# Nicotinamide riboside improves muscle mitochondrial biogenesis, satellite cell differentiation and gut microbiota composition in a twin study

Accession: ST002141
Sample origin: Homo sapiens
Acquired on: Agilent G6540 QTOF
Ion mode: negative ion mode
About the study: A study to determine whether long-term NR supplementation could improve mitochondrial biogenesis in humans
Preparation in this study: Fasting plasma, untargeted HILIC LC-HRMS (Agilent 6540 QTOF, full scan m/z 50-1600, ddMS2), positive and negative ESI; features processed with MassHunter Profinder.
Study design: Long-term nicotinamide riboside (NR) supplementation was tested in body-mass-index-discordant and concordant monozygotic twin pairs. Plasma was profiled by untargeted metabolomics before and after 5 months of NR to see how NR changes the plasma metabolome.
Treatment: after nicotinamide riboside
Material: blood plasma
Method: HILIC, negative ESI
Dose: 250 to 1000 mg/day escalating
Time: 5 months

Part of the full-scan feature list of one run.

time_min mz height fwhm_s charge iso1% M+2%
11.40 338.993 1.3e3 5 - - -
11.40 627.001 1.2e3 9 - - -
11.40 298.995 1.1e3 14 - - -
11.40 801.004 1.1e3 75 - - -
11.40 290.989 1.0e3 5 - - -
11.40 851.006 1.0e3 47 - - -
11.40 703.003 9.6e2 13 - - -
11.40 728.997 9.4e2 6 - - -
11.40 709.011 8.7e2 4 - - -
11.41 535.003 1.3e3 6 - - -
11.41 570.998 1.2e3 57 - - -
11.41 352.991 1.2e3 4 - - -
11.41 402.990 1.1e3 11 - - -
11.41 721.003 1.1e3 40 - - -
11.41 749.001 1.1e3 55 - - -
11.41 751.003 1.1e3 40 - - -
11.41 280.984 1.0e3 6 - - -
11.41 738.996 9.9e2 16 - - -
11.41 845.013 9.6e2 9 - - -
11.41 766.996 9.2e2 7 - - -
11.41 819.011 9.1e2 10 - - -
11.41 693.008 9.1e2 5 - - -
11.42 634.999 1.2e3 42 - - -
11.42 442.998 1.1e3 4 - - -
11.42 759.011 1.0e3 9 - - -
11.42 909.008 9.2e2 51 - - -
11.42 995.005 8.6e2 10 - - -
11.42 921.003 8.2e2 8 - - -
11.43 392.989 1.3e3 31 - - -
11.43 731.003 1.1e3 21 - - -
11.43 560.999 1.1e3 10 - - -
11.43 921.014 8.8e2 8 - - -
11.43 212.980 8.4e2 15 - - -
11.44 679.000 1.2e3 28 - - -
11.44 362.994 1.1e3 8 - - -
11.44 819.003 9.1e2 9 - - -
11.45 697.005 1.3e3 4 - - -
11.45 320.996 1.2e3 46 - - -
11.45 544.995 1.2e3 14 - - -
11.45 695.002 1.1e3 9 - - -
